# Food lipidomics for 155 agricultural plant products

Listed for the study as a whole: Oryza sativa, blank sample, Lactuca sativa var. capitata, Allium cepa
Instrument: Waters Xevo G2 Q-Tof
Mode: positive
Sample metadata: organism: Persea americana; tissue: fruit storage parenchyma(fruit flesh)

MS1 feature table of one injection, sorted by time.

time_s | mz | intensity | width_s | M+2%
349 | 149.024 | 7.6e2 | 38 | -
349 | 1070.794 | 6.8e2 | 3 | -
349 | 323.295 | 5.9e2 | 2 | -
349 | 692.526 | 5.8e2 | 5 | -
349 | 229.198 | 5.4e2 | 6 | -
349 | 817.645 | 5.2e2 | 2 | -
349 | 788.593 | 4.5e2 | 6 | -
349 | 111.095 | 4.4e2 | 20 | -
349 | 896.654 | 4.2e2 | 9 | -
349 | 714.512 | 4.0e2 | 7 | -
349 | 979.784 | 3.4e2 | 2 | -
349 | 420.319 | 1.6e3 | 18 | -
349 | 399.344 | 1.5e3 | 37 | -
349 | 844.683 | 1.4e3 | 5 | -
349 | 427.374 | 1.1e3 | 19 | -
349 | 704.614 | 7.6e2 | 2 | -
349 | 845.670 | 7.1e2 | 4 | -
349 | 816.670 | 6.7e2 | 6 | -
349 | 736.649 | 5.0e2 | 4 | -
349 | 876.729 | 3.7e2 | 4 | -
349 | 920.758 | 3.6e2 | 6 | -
349 | 840.689 | 3.3e3 | 6 | -
349 | 147.934 | 1.6e3 | 7 | -
349 | 716.519 | 1.1e3 | 3 | -
349 | 714.658 | 9.0e2 | 4 | -
349 | 450.356 | 6.7e2 | 1 | -
349 | 690.514 | 6.6e2 | 12 | -
349 | 978.757 | 6.4e2 | 4 | -
350 | 704.600 | 1.3e3 | 4 | -
350 | 149.022 | 7.7e2 | 4 | -
350 | 704.571 | 5.9e2 | 4 | -
350 | 815.619 | 4.8e2 | 6 | -
350 | 127.116 | 4.1e2 | 5 | -
350 | 226.186 | 3.6e2 | 4 | -
350 | 826.625 | 5.1e2 | 4 | -
350 | 672.606 | 5.0e2 | 5 | -
350 | 305.276 | 3.7e2 | 4 | -
350 | 951.787 | 3.2e2 | 4 | -
351 | 814.629 | 1.6e3 | 6 | -
352 | 642.564 | 2.6e3 | 5 | 15
352 | 1096.815 | 1.8e3 | 11 | -
352 | 649.482 | 1.8e3 | 3 | -
352 | 698.590 | 1.5e3 | 7 | -
352 | 744.638 | 1.0e3 | 4 | -
352 | 684.575 | 8.4e2 | 6 | -
352 | 128.107 | 4.6e2 | 19 | -
352 | 1015.772 | 3.3e2 | 4 | -
352 | 712.621 | 5.7e2 | 16 | -
352 | 719.533 | 4.6e2 | 5 | -
352 | 1091.796 | 4.0e2 | 9 | -
352 | 1018.815 | 3.2e2 | 6 | -
353 | 894.701 | 3.5e3 | 5 | 16
353 | 188.960 | 1.5e3 | 59 | -
353 | 121.124 | 1.1e3 | 10 | -
353 | 1004.762 | 8.8e2 | 5 | -
353 | 726.670 | 8.0e2 | 6 | -
353 | 744.606 | 7.3e2 | 8 | -
353 | 702.585 | 5.1e2 | 5 | -
353 | 928.729 | 4.5e2 | 7 | -
353 | 639.549 | 3.8e2 | 13 | -
354 | 692.582 | 2.2e3 | 8 | -
354 | 1016.763 | 2.1e3 | 10 | 25
354 | 1022.791 | 1.5e3 | 7 | -
354 | 1021.780 | 1.3e3 | 7 | -
354 | 1098.793 | 6.2e2 | 6 | -
354 | 707.579 | 4.6e2 | 12 | -
354 | 303.258 | 3.6e2 | 8 | -
355 | 614.573 | 4.0e3 | 8 | -
355 | 1016.774 | 2.4e3 | 11 | 22
355 | 803.633 | 1.6e3 | 7 | -
355 | 392.290 | 1.1e3 | 17 | -
355 | 784.653 | 1.1e3 | 10 | -
355 | 842.692 | 9.5e2 | 7 | -
355 | 1033.786 | 8.1e2 | 15 | -
355 | 728.579 | 4.3e2 | 14 | -
355 | 1047.795 | 3.8e2 | 6 | -
355 | 714.605 | 3.7e2 | 8 | -
357 | 725.610 | 2.0e3 | 6 | -
357 | 738.623 | 1.7e3 | 12 | -
357 | 854.687 | 1.2e3 | 15 | -
357 | 740.634 | 1.0e3 | 7 | -
357 | 879.744 | 6.7e2 | 9 | -
358 | 1043.772 | 1.6e3 | 11 | -
358 | 654.838 | 1.2e3 | 6 | -
358 | 832.708 | 9.2e2 | 15 | -
358 | 1050.775 | 3.9e2 | 18 | -
358 | 871.705 | 3.7e2 | 12 | -
360 | 680.454 | 2.8e3 | 9 | -
360 | 645.540 | 1.9e3 | 12 | -
360 | 399.337 | 1.0e3 | 7 | -
360 | 834.717 | 8.4e2 | 17 | -
360 | 624.567 | 7.5e2 | 9 | -
360 | 786.617 | 7.0e2 | 30 | -
360 | 579.532 | 6.1e2 | 7 | -
360 | 341.303 | 5.4e2 | 11 | -
360 | 752.611 | 4.8e2 | 13 | -
360 | 778.652 | 4.6e2 | 15 | -
360 | 1078.830 | 4.0e2 | 9 | -
360 | 719.548 | 4.0e2 | 14 | -
360 | 929.754 | 3.7e2 | 15 | -
362 | 796.665 | 3.5e3 | 9 | -
362 | 766.652 | 2.7e3 | 9 | -
362 | 1122.817 | 2.2e3 | 12 | -
362 | 768.634 | 1.2e3 | 9 | -
362 | 736.638 | 1.0e3 | 12 | -
362 | 905.781 | 6.8e2 | 12 | -
362 | 640.512 | 6.1e2 | 8 | -
362 | 1058.790 | 5.2e2 | 12 | -
362 | 714.511 | 4.4e2 | 9 | -
364 | 798.636 | 1.5e3 | 11 | -
364 | 851.718 | 1.3e3 | 11 | -
364 | 171.146 | 7.9e2 | 13 | -
364 | 768.663 | 4.5e2 | 13 | -
366 | 792.675 | 2.0e3 | 8 | -
366 | 905.753 | 1.5e3 | 12 | -
366 | 850.709 | 1.5e3 | 10 | -
366 | 980.761 | 1.2e3 | 8 | -
366 | 1077.822 | 5.3e2 | 14 | -
366 | 1040.781 | 4.8e2 | 8 | -
366 | 444.414 | 3.7e2 | 12 | -
368 | 997.785 | 1.4e3 | 6 | -
368 | 810.700 | 1.1e3 | 4 | -
368 | 901.739 | 6.5e2 | 9 | -
368 | 1017.788 | 5.5e2 | 12 | -
368 | 850.631 | 5.1e2 | 7 | -
368 | 865.687 | 4.5e2 | 9 | -
368 | 199.168 | 3.9e2 | 11 | -
369 | 911.735 | 9.2e2 | 9 | -
369 | 754.607 | 7.5e2 | 9 | -
369 | 657.572 | 6.8e2 | 5 | -
369 | 477.356 | 5.7e2 | 15 | -
370 | 930.775 | 2.0e3 | 8 | -
370 | 914.731 | 7.8e2 | 10 | -
370 | 1076.815 | 6.3e2 | 8 | -
370 | 804.672 | 5.5e2 | 11 | -
370 | 972.774 | 4.4e2 | 7 | -
370 | 714.571 | 4.4e2 | 4 | -
370 | 156.112 | 4.2e2 | 3 | -
370 | 709.645 | 4.0e2 | 3 | -
370 | 755.600 | 3.5e2 | 4 | -
370 | 228.196 | 2.1e3 | 119 | -
370 | 816.642 | 1.9e3 | 7 | -
370 | 819.690 | 1.1e3 | 2 | -
370 | 1007.780 | 9.1e2 | 5 | -
370 | 948.815 | 4.4e2 | 7 | -
370 | 820.683 | 4.2e2 | 6 | -
370 | 861.623 | 3.3e2 | 2 | -
370 | 449.345 | 3.2e2 | 7 | -
370 | 935.764 | 3.1e2 | 19 | -
370 | 836.732 | 4.1e3 | 6 | -
370 | 818.676 | 1.9e3 | 6 | -
370 | 920.771 | 8.1e2 | 4 | -
370 | 905.734 | 7.9e2 | 7 | -
370 | 690.499 | 7.5e2 | 3 | -
370 | 889.760 | 4.2e2 | 7 | -
370 | 694.621 | 4.2e2 | 2 | -
370 | 113.104 | 3.7e2 | 6 | -
371 | 1098.825 | 9.6e2 | 10 | -
371 | 638.570 | 9.5e2 | 3 | -
371 | 881.680 | 9.4e2 | 9 | -
371 | 946.781 | 8.7e2 | 13 | -
371 | 909.715 | 6.5e2 | 6 | -
371 | 1003.785 | 5.2e2 | 5 | -
371 | 636.555 | 4.9e2 | 51 | -
371 | 991.768 | 4.1e2 | 6 | -
371 | 693.623 | 4.0e2 | 7 | -
371 | 758.570 | 3.7e2 | 4 | -
371 | 808.692 | 3.6e2 | 9 | -
372 | 1023.805 | 2.5e3 | 6 | 20
372 | 918.766 | 1.6e3 | 5 | -
372 | 190.961 | 1.3e3 | 11 | -
372 | 882.689 | 9.1e2 | 8 | -
372 | 930.740 | 8.3e2 | 5 | -
372 | 954.739 | 5.8e2 | 13 | -
372 | 672.566 | 5.0e2 | 10 | -
372 | 1052.807 | 4.5e2 | 6 | -
372 | 804.662 | 3.9e2 | 10 | -
372 | 932.784 | 4.0e3 | 6 | 23
372 | 668.592 | 3.8e3 | 4 | -
372 | 887.747 | 2.6e3 | 8 | -
372 | 1018.789 | 2.2e3 | 2 | -
372 | 399.347 | 2.0e3 | 16 | -
372 | 1006.768 | 1.5e3 | 5 | -
372 | 718.536 | 1.2e3 | 16 | -
372 | 1060.793 | 9.5e2 | 25 | -
372 | 786.601 | 7.5e2 | 17 | -
372 | 901.747 | 7.4e2 | 6 | -
372 | 891.744 | 6.6e2 | 6 | -
372 | 1034.788 | 6.4e2 | 17 | -
372 | 992.800 | 5.9e2 | 10 | -
372 | 938.765 | 5.8e2 | 6 | -
372 | 926.735 | 5.6e2 | 16 | -
372 | 947.807 | 5.6e2 | 3 | -
372 | 897.652 | 5.3e2 | 5 | -
372 | 1036.794 | 5.3e2 | 7 | -
372 | 841.700 | 4.0e2 | 2 | -
372 | 1019.775 | 1.9e3 | 6 | -
372 | 918.748 | 1.2e3 | 5 | -
372 | 669.586 | 1.1e3 | 3 | -
372 | 103.113 | 8.0e2 | 3 | -
